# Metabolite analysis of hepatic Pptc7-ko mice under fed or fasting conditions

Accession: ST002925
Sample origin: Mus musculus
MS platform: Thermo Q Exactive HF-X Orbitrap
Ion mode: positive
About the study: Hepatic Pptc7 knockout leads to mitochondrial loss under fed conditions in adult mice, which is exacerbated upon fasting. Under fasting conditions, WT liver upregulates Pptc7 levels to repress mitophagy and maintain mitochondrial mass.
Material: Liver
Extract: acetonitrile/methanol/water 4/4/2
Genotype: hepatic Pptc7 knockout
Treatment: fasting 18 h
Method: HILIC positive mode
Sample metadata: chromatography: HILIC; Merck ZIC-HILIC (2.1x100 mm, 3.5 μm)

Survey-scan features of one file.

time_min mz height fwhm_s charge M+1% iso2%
2.59 291.2718 4.3e5 20 - - -
2.63 104.9925 3.3e6 44 - - -
2.64 104.1072 1.1e6 36 - - -
2.64 86.0968 1.1e6 36 - - -
2.66 74.0969 1.2e6 18 - - -
2.67 357.3551 3.2e5 12 - - -
2.71 356.3515 1.2e6 14 - - -
2.71 550.2651 4.4e5 26 1 38 -
2.72 268.1802 1.1e6 9 1 18 -
2.72 358.3673 6.4e5 11 - - -
2.72 293.1901 4.6e5 20 2 42 -
2.74 107.9670 1.7e6 36 - - -
2.74 128.1069 9.6e5 8 - - -
2.78 708.5103 1.4e6 32 1 54 -
2.78 694.4945 9.5e5 29 1 43 -
2.78 446.2528 4.2e5 29 - - -
2.79 205.1543 4.0e5 19 - - -
2.80 460.2684 5.8e5 39 - - -
2.81 643.2237 4.6e5 31 - - -
2.82 189.0730 5.4e5 16 - - -
2.83 330.3358 3.3e6 11 - - -
2.83 128.1069 1.3e6 20 - - -
2.83 163.1226 7.9e5 38 - - -
2.85 148.9819 3.9e5 24 - - -
2.86 331.3393 7.4e5 11 - - -
2.91 515.2858 1.7e6 32 - - -
2.92 532.3123 1.0e6 33 - - -
2.95 136.9400 9.1e5 272 - - -
2.95 137.1496 8.1e5 9 - - -
2.95 218.1747 4.7e5 17 - - -
2.95 136.9433 3.4e5 8 - - -
2.97 559.2495 8.3e5 32 - - -
2.97 460.2505 3.3e5 26 - - -
3.00 531.3090 3.8e6 32 - - -
3.00 558.2462 2.6e6 32 - - -
3.00 650.3205 2.3e6 21 - - -
3.00 537.2677 2.0e6 32 - - -
3.00 478.2613 1.1e6 30 - - -
3.00 552.2379 8.4e5 33 - - -
3.00 406.2018 8.2e5 10 - - -
3.00 574.2199 7.6e5 29 - - -
3.00 672.3022 4.9e5 21 1 42 -
3.00 127.0727 3.6e5 20 - - -
3.01 74.0969 1.2e6 5 - - -
3.01 326.3775 3.2e5 8 - - -
3.02 99.0556 9.8e5 265 - - -
3.03 139.9144 1.6e6 57 - - -
3.03 137.4394 3.1e5 8 - - -
3.04 272.1848 4.4e5 118 - - -
3.04 479.2648 3.3e5 30 - - -
3.08 651.3235 8.4e5 19 - - -
3.08 316.1807 5.4e5 10 1 22 -
3.10 242.2837 1.4e6 9 1 20 -
3.12 112.0507 1.1e6 24 - - -
3.13 258.1082 6.0e5 15 - - -
3.13 234.2060 3.2e5 19 - - -
3.14 254.2475 3.1e5 15 - - -
3.14 875.5660 3.1e5 15 - - -
3.15 346.3309 1.4e6 13 1 20 -
3.15 173.0667 5.3e5 18 - - -
3.15 273.9764 3.7e5 15 - - -
3.15 179.0754 3.5e5 16 - - -
3.16 800.4925 9.5e5 24 1 34 -
3.18 272.2577 1.2e6 14 1 18 -
3.18 821.4727 9.0e5 22 - - -
3.18 874.5626 6.7e5 12 - - -
3.18 274.5675 3.8e5 13 - - -
3.18 614.4826 3.3e5 43 - - -
3.19 192.1591 2.4e6 21 - - -
3.19 799.4887 1.9e6 24 - - -
3.19 936.7184 7.4e5 13 1 65 35
3.19 181.0093 5.4e5 23 - - -
3.19 256.2629 5.4e5 19 - - -
3.19 653.3397 4.7e5 13 - - -
3.19 160.0247 4.7e5 13 - - -
3.19 214.2162 4.2e5 10 - - -
3.20 241.1906 8.6e5 21 - - -
3.21 446.3983 3.4e5 16 - - -
3.22 178.0720 3.9e6 24 - - -
3.22 138.0426 3.0e6 24 1 5 -
3.22 104.1072 1.1e6 15 - - -
3.22 822.4755 4.7e5 22 - - -
3.22 95.0607 3.9e5 337 - - -
3.22 332.3154 3.3e5 13 - - -
3.22 126.0773 3.0e5 7 - - -
3.23 175.0014 3.8e6 22 1 6 9
3.23 139.9144 1.5e6 11 - - -
3.23 273.0836 1.4e6 19 - - -
3.23 652.3369 1.3e6 15 - - -
3.23 295.0658 7.4e5 10 - - -
3.24 200.0539 3.6e6 22 - - -
3.24 107.9670 1.6e6 6 - - -
3.24 137.0649 6.2e5 46 - - -
3.25 217.0815 6.9e5 19 - - -
3.25 126.0774 3.9e5 5 - - -
3.26 260.2578 5.3e5 14 - - -
3.27 250.1041 1.2e6 10 - - -
3.27 213.2321 3.1e5 9 - - -
3.33 162.0580 3.1e5 47 - - -
3.36 130.0862 2.6e6 14 1 6 -
3.36 248.2488 9.1e5 12 - - -
3.36 320.3058 4.0e5 11 - - -
3.36 228.2319 3.5e5 18 - - -
3.37 74.0970 1.2e6 11 - - -
3.37 114.0914 6.8e5 24 - - -
3.37 804.3307 3.9e5 12 1 50 -
3.40 230.0511 6.7e5 17 - - -
3.41 114.0913 7.2e5 4 - - -
3.41 244.2266 4.0e5 18 - - -
3.42 107.9670 2.0e6 25 - - -
3.47 529.2730 9.0e5 26 - - -
3.48 114.0913 7.4e5 2 - - -
3.48 152.0218 5.8e5 24 - - -
3.50 372.3465 4.2e5 25 - - -
3.51 114.0913 8.7e5 4 - - -
3.53 136.0480 3.7e6 17 1 5 -
3.53 227.1246 2.2e6 20 1 11 -
3.53 489.3175 4.1e5 28 1 30 -
3.53 892.6927 3.3e5 64 - - -
3.53 528.2697 3.1e6 27 - - -
3.53 155.0925 5.8e5 24 - - -
3.53 399.1267 5.6e5 22 - - -
3.53 177.0743 4.5e5 23 - - -
3.56 81.0452 8.3e5 3 - - -
3.56 98.0716 5.5e5 3 - - -
3.56 232.2267 3.7e5 15 - - -
3.58 136.0480 3.6e6 8 - - -
3.58 115.0633 1.1e6 25 - - -
3.58 170.0301 3.4e5 12 - - -
3.59 777.5143 4.0e6 23 1 28 -
3.59 377.1447 1.5e6 28 1 20 -
3.59 629.3567 6.9e5 17 - - -
3.60 114.0913 8.9e5 3 - - -
3.60 550.4458 3.9e5 9 - - -
3.60 651.3389 3.3e5 20 - - -
3.64 112.0871 1.4e6 51 - - -
3.64 142.0861 5.8e5 25 - - -
3.65 166.0721 2.9e6 26 - - -
3.66 86.0969 1.2e6 51 - - -
3.70 694.4946 6.1e5 27 - - -
3.70 316.1748 3.9e5 16 - - -
3.70 248.1495 3.6e5 7 - - -
3.71 146.0995 5.7e5 23 - - -
3.72 112.0871 1.7e6 6 - - -
3.73 107.9670 2.1e6 12 - - -
3.73 104.1072 1.3e6 31 - - -
3.74 152.0703 5.3e5 22 - - -
3.75 114.0914 1.2e6 11 - - -
3.75 799.5106 5.6e5 23 - - -
3.76 258.2787 2.9e6 17 1 16 -
3.76 554.2538 9.2e5 58 - - -
3.76 561.2652 8.2e5 56 - - -
3.76 282.2785 5.0e5 23 - - -
3.76 695.4980 3.6e5 23 - - -
3.77 208.9179 5.0e5 194 - - -
3.77 293.8952 4.2e5 84 - - -
3.78 120.9663 8.2e5 89 - - -
3.80 482.2843 3.6e5 19 - - -
3.81 131.1623 6.4e5 38 - - -
3.81 661.2132 3.0e5 26 - - -
3.83 242.2838 6.2e5 17 1 25 -
3.84 94.0654 9.4e5 7 - - -
3.84 645.2393 7.6e5 31 1 33 -
3.84 440.3727 4.3e5 9 1 31 -
3.85 194.0672 5.3e5 23 - - -
3.86 560.2619 2.7e6 77 - - -
3.86 576.2358 6.7e5 41 1 34 -
3.87 262.2372 2.6e6 17 - - -
3.87 123.9407 1.6e6 66 - - -
3.87 118.0652 1.5e6 7 - - -
3.87 271.0919 1.3e6 19 - - -
3.87 211.9165 1.2e6 4 1 12 -
3.87 438.3570 7.4e5 10 1 31 -
3.87 293.0739 3.0e5 15 - - -
3.88 212.3174 1.3e6 3 - - -
3.88 211.1100 4.5e5 14 - - -
3.90 79.9902 3.0e6 208 - - -
3.90 114.0915 1.3e6 46 - - -
3.91 195.0913 1.7e6 14 - - -
3.91 94.0654 1.3e6 4 - - -
3.91 226.0967 6.2e5 13 - - -
3.91 77.0389 4.2e5 12 - - -
3.92 107.9670 2.1e6 41 - - -
3.92 263.2403 4.0e5 17 - - -
3.93 112.0871 2.0e6 11 - - -
3.93 126.0661 4.9e5 35 - - -
3.94 119.0603 2.2e6 8 - - -
3.94 587.3695 9.5e5 14 1 38 -
3.94 98.0716 9.0e5 3 - - -
3.94 113.0711 7.6e5 3 - - -
3.94 147.0762 4.4e5 23 - - -
3.94 414.3571 3.4e5 8 - - -
3.95 94.0655 1.1e6 6 - - -
3.95 626.3212 1.1e6 12 1 39 -
3.96 212.8756 7.7e5 6 - - -
3.96 412.3413 7.2e5 10 - - -
3.96 402.3569 4.9e5 9 - - -
3.96 727.4645 3.7e5 61 - - -
3.97 211.3644 7.6e5 6 - - -
3.97 446.3984 7.6e5 18 1 43 -
